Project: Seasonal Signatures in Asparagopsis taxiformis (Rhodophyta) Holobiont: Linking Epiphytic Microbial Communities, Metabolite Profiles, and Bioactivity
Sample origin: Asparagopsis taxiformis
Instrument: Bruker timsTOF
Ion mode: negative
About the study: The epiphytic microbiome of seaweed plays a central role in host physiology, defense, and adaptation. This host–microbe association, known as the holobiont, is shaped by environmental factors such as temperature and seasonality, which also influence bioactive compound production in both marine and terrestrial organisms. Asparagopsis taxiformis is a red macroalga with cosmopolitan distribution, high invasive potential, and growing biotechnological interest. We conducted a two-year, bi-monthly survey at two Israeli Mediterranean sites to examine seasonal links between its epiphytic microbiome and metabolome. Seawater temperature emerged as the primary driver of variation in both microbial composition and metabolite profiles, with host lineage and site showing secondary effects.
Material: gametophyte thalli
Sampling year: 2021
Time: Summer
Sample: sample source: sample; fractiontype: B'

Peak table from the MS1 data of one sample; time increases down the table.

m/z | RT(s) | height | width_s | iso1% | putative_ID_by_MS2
474.6056 | 315 | 3.7e3 | 25 | - |
370.6751 | 317 | 6.0e5 | 32 | 3 |
158.8452 | 317 | 2.7e5 | 37 | - |
368.6771 | 317 | 1.5e5 | 32 | 4 |
432.8232 | 317 | 1.3e4 | 10 | 20 |
308.7597 | 317 | 1.2e4 | 25 | - |
618.5266 | 317 | 1.2e4 | 28 | - |
764.3634 | 317 | 1.0e4 | 24 | - |
452.5990 | 317 | 5.0e3 | 24 | - |
454.5969 | 317 | 4.8e3 | 24 | - |
431.8270 | 317 | 3.8e3 | 9 | - |
160.8432 | 318 | 5.5e5 | 37 | - |
162.8411 | 318 | 2.5e5 | 37 | - |
420.6764 | 318 | 1.2e4 | 37 | - |
214.8353 | 318 | 8.8e3 | 48 | - |
766.3613 | 318 | 8.0e3 | 25 | - |
390.6840 | 318 | 7.1e3 | 31 | - |
430.8253 | 318 | 5.9e3 | 10 | - |
388.6857 | 318 | 4.9e3 | 31 | - |
434.6919 | 318 | 4.7e3 | 36 | - |
142.9174 | 318 | 3.9e3 | 95 | - |
416.6806 | 320 | 1.1e4 | 37 | - |
239.0781 | 321 | 1.2e4 | 32 | 19 |
118.9115 | 321 | 3.7e3 | 114 | - |
504.5773 | 323 | 6.8e3 | 7 | - |
502.5791 | 323 | 6.3e3 | 9 | - |
458.5888 | 323 | 5.9e3 | 9 | - |
460.5862 | 323 | 5.1e3 | 7 | - |
456.5930 | 323 | 4.7e3 | 18 | - |
506.5762 | 323 | 3.7e3 | 7 | - |
500.5802 | 323 | 3.5e3 | 9 | - |
216.8333 | 324 | 1.6e4 | 51 | - |
418.2000 | 326 | 3.4e4 | 8 | 25 |
500.1242 | 326 | 4.0e3 | 8 | - |
498.1265 | 326 | 3.7e3 | 8 | - |
287.1869 | 327 | 9.2e4 | 8 | 17 | C15H27O5-
225.1500 | 327 | 9.7e3 | 8 | - |
265.1426 | 327 | 3.3e3 | 8 | - |
293.1764 | 331 | 1.1e5 | 6 | 18 |
236.1060 | 331 | 3.3e4 | 6 | 15 |
221.1550 | 331 | 1.9e4 | 6 | - |
375.1005 | 331 | 6.8e3 | 6 | - |
373.1024 | 331 | 6.2e3 | 6 | - |
397.0826 | 331 | 4.1e3 | 5 | - |
315.1584 | 331 | 3.5e3 | 6 | - |
395.0846 | 332 | 3.4e3 | 8 | - |
157.1238 | 333 | 7.5e3 | 9 | - |
228.8139 | 334 | 7.6e3 | 22 | - |
230.8115 | 334 | 7.2e3 | 16 | - |
427.1798 | 339 | 3.4e3 | 7 | - |
172.9108 | 342 | 8.9e3 | 8 | - |
510.7343 | 344 | 8.2e3 | 6 | 42 |
271.1017 | 346 | 7.5e3 | 6 | - |
219.1394 | 354 | 1.1e5 | 7 | 15 |
539.0474 | 356 | 3.7e3 | 7 | - |
446.8392 | 360 | 1.6e4 | 7 | 22 |
444.8412 | 360 | 7.6e3 | 7 | - |
445.8433 | 360 | 4.5e3 | 7 | - |
498.1088 | 361 | 4.4e3 | 8 | - |
496.1111 | 361 | 4.2e3 | 8 | - |
124.9246 | 363 | 2.4e4 | 7 | - |
126.9225 | 363 | 2.3e4 | 7 | - |
138.9404 | 363 | 8.7e3 | 10 | - |
140.9381 | 363 | 7.4e3 | 8 | - |
218.9316 | 367 | 9.7e3 | 7 | - |
171.1394 | 369 | 8.5e3 | 7 | - |
195.1394 | 371 | 4.6e3 | 7 | - |
206.1555 | 374 | 5.2e3 | 6 | - |
257.1763 | 375 | 3.4e3 | 6 | - |
572.5032 | 376 | 3.3e3 | 11 | - |
235.1217 | 377 | 1.4e4 | 7 | 23 |
221.1551 | 377 | 1.0e4 | 7 | - |
374.1165 | 377 | 6.1e3 | 5 | - |
372.1185 | 377 | 5.6e3 | 7 | - |
292.1922 | 378 | 5.2e3 | 5 | - |
624.4979 | 380 | 4.2e3 | 7 | - |
277.1813 | 381 | 1.5e4 | 5 | 19 |
400.8684 | 384 | 7.4e3 | 42 | - |
312.9150 | 386 | 4.8e3 | 45 | - |
317.1400 | 386 | 4.0e3 | 5 | - |
205.1236 | 390 | 6.8e3 | 8 | - |
418.6615 | 391 | 1.0e4 | 57 | - |
277.1845 | 391 | 8.1e3 | 13 | - |
292.7648 | 392 | 9.5e3 | 45 | - |
388.7437 | 392 | 3.8e3 | 6 | - |
420.6595 | 393 | 1.0e4 | 52 | - |
294.7627 | 395 | 9.5e3 | 42 | - |
286.7403 | 395 | 4.6e3 | 50 | - |
290.7669 | 395 | 3.6e3 | 41 | - |
296.7606 | 395 | 3.3e3 | 37 | - |
124.9245 | 396 | 2.1e5 | 8 | - |
126.9224 | 396 | 2.0e5 | 8 | - |
138.9402 | 396 | 1.1e5 | 8 | - |
140.9381 | 396 | 1.1e5 | 8 | - |
432.6941 | 396 | 7.0e4 | 8 | - |
386.6886 | 396 | 5.3e4 | 8 | - |
446.7099 | 396 | 4.9e4 | 7 | - |
430.6964 | 396 | 4.7e4 | 8 | - |
434.6922 | 396 | 4.6e4 | 8 | - |
384.6908 | 396 | 3.6e4 | 8 | - |
